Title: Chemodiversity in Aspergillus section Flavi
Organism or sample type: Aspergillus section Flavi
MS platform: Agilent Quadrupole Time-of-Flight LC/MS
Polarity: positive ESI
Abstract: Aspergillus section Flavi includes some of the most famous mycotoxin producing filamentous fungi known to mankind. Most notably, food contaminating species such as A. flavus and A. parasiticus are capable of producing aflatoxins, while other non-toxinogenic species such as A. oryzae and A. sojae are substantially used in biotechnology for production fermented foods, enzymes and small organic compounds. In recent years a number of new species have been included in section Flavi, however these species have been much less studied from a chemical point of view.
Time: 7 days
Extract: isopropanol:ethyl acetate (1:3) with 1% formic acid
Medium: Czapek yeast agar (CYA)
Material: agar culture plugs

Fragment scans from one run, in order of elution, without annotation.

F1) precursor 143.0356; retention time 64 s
#ProductMz	I
40.0295	46
41.0366	39
43.9835	162
55.0190	26
55.9338	170
56.0565	25
56.9415	75
60.9862	1000
61.0250	23
61.0600	23

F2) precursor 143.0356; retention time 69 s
#ProductMz	I
50.0670	17
55.0177	25
55.9340	21
60.9855	227
69.0330	74
86.0953	54
96.9602	260
97.0279	41
97.9907	21
102.0128	738
143.0331	1000

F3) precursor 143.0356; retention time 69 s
#ProductMz	I
41.0378	125
43.9830	142
50.0153	92
55.9337	256
57.9345	35
60.9857	1000
61.0063	33
68.0255	111
71.0115	51

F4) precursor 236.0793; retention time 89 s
#ProductMz	I
93.9221	631
149.0081	1000
163.0532	23
163.2906	29

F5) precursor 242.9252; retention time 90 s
#ProductMz	I
61.2985	1000

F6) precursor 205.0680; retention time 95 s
#ProductMz	I
71.0717	221
80.0487	179
86.0962	1000
86.1206	41

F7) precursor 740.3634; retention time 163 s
#ProductMz	I
118.0863	1000
623.2875	36
740.3658	733

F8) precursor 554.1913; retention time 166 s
#ProductMz	I
43.0166	33
69.0562	46
84.0805	67
113.9990	29
142.0742	108
181.0943	40
187.1064	236
209.0922	33
224.1393	195
250.1196	85
252.1342	232
296.1253	142
309.1610	54
327.1660	854
328.1730	47
421.1289	33
514.1725	1000
554.1927	183

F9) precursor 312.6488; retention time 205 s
#ProductMz	I
116.0609	39
133.0886	46
146.0597	42
162.0566	159
163.0612	136
164.0703	1000
165.0738	96
179.1169	34
180.0891	74
190.0879	32
193.0978	28
202.0868	32
206.1018	46
209.0951	107
237.0922	36
295.1357	53
296.1530	45
304.1345	88

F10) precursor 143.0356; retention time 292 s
#ProductMz	I
41.0380	75
45.0144	124
51.0210	121
57.9345	71
59.0102	33
60.9860	1000
97.0279	90

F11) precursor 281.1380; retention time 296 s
#ProductMz	I
43.0531	878
121.1029	378
136.0722	99
137.0977	214
175.0382	402
175.0762	391
175.1115	873
177.0898	436
182.0845	139
188.0822	166
189.1267	462
193.0856	491
199.1105	342
203.0710	514
217.1199	801
221.0803	1000
252.8253	188
261.1252	404

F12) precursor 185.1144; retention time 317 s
#ProductMz	I
69.9956	501
98.9618	660
128.0607	922
130.1564	492
147.8872	262
154.9013	663
168.0674	1000
168.1311	46

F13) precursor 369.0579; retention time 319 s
#ProductMz	I
107.0480	122
133.0979	88
230.0150	188
230.0918	7
285.1096	101
324.9190	95
338.0307	17
351.2569	14
352.0490	109
366.8729	23
369.0576	1000

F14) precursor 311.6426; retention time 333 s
#ProductMz	I
44.0487	282
132.0584	150
149.0448	382
152.0606	167
161.0444	324
163.0618	273
164.0709	757
179.0844	82
180.0983	230
182.1165	1000
205.0953	598
205.1192	84
205.8673	58
210.1232	78
254.1185	99
268.1329	237
268.1557	54
280.1532	176

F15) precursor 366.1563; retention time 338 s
#ProductMz	I
60.0457	232
60.0705	29
98.0620	366
98.0732	89
171.0786	259
181.0741	538
182.0798	708
185.0851	118
193.0965	291
219.1564	686
249.1524	239
325.0497	235
366.1552	1000

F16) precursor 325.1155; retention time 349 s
#ProductMz	I
164.0727	69
182.0801	54
197.0455	213
264.1220	165
280.1195	183
281.1278	151
292.1171	131
304.1646	47
307.0717	79
307.1063	45
308.1140	910
308.2094	21
308.7071	24
309.0612	80
325.1154	1000

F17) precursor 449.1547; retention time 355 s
#ProductMz	I
58.0642	131
75.0985	76
143.0725	111
169.0520	75
170.0600	1000
172.0756	146
184.0600	79
196.0752	231
202.0856	451
212.1072	432
220.1223	74
227.0794	76
239.1206	93
243.1242	138
244.1317	125
255.1126	79
268.1181	71
270.1367	85

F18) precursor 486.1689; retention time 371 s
#ProductMz	I
158.0422	28
182.0810	142
184.0733	66
322.0965	23
365.1489	115
366.8812	14
387.4259	5
399.1352	24
427.0225	31
468.1509	19
479.9532	18
483.0777	18
483.2294	22
483.4495	8
483.6928	9
486.1688	1000

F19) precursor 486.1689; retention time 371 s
#ProductMz	I
140.0699	61
182.0807	1000
184.0721	98
185.0843	70
226.2543	22
297.1198	33
303.0759	23
308.1164	78
317.1402	80
322.0938	86
365.1498	400
366.1547	226
425.0253	39
427.1301	38
440.1667	33
453.0060	21
468.1551	35
486.1693	336

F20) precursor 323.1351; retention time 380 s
#ProductMz	I
117.0710	490
154.0740	167
207.0647	579
290.0136	30
291.1059	373
292.1186	1000
293.3007	68
323.1386	210

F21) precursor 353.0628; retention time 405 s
#ProductMz	I
150.0379	55
180.9949	126
193.0799	239
262.9993	399
279.0775	1000
353.0599	845

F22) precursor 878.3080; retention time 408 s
#ProductMz	I
170.0438	118
184.0765	273
185.0767	35
210.0903	37
225.1142	80
226.1212	152
242.1178	103
271.1465	50
281.1273	54
341.1491	46
355.1281	1000
356.1309	36
369.1447	240
370.1496	55
371.1233	183
389.1315	55
397.1382	308
431.1421	96

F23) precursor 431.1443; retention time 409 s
#ProductMz	I
170.0449	286
184.0759	401
185.0833	67
186.0905	121
200.0704	53
224.1066	58
225.1151	144
226.1228	81
242.1174	126
253.1336	38
281.1287	103
309.1242	45
337.1189	68
355.1296	1000
356.1357	64
369.1440	161
389.1341	58
397.1395	49

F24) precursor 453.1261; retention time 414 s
#ProductMz	I
70.9787	33
80.0468	47
130.0659	78
157.0901	91
169.0480	31
184.0755	476
206.0575	53
207.0643	31
207.7851	24
226.1208	51
275.0757	82
277.0932	180
291.1094	910
292.1184	1000
293.1264	88
293.2239	27
309.1200	68
441.9386	54

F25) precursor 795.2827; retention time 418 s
#ProductMz	I
216.0619	43
242.0804	100
291.1098	128
309.1227	262
310.9601	40
383.0721	26
409.1376	1000
409.1988	23
410.0363	27
410.1519	79
410.3813	63
700.0624	37

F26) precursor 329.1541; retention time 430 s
#ProductMz	I
200.0462	23
214.0620	46
215.0703	56
233.0813	27
242.0571	26
243.0656	581
255.0645	62
268.0368	29
270.0522	42
282.0513	25
283.0606	342
285.0757	28
296.0316	32
300.0629	72
301.0710	138
311.0556	1000
312.0582	39

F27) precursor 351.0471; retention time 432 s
#ProductMz	I
68.9968	658
107.0482	425
168.0551	303
198.0602	339
203.0439	745
210.0307	312
210.0891	318
213.0092	404
215.0671	352
224.0366	352
244.0638	313
263.0313	1000
296.0251	334
297.0360	273
307.0233	713
315.0216	249
322.0438	602
351.0437	813

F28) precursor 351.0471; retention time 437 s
#ProductMz	I
199.0434	155
214.0592	557
216.2620	164
251.1204	345
253.0510	726
262.1190	59
263.0298	699
263.9096	32
275.0261	263
283.0603	480
286.0201	304
293.0288	142
307.0176	682
307.0704	19
322.0436	650
322.0862	76
336.0252	89
351.0442	1000

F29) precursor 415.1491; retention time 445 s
#ProductMz	I
184.0759	1000
184.1440	20
186.0914	36
197.0844	20
212.1077	151
226.1224	663
227.1252	25
236.1077	20
253.1342	317
311.1391	93
353.1494	487

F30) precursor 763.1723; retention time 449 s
#ProductMz	I
349.0323	1000
350.0348	34
437.1318	155
763.1756	367
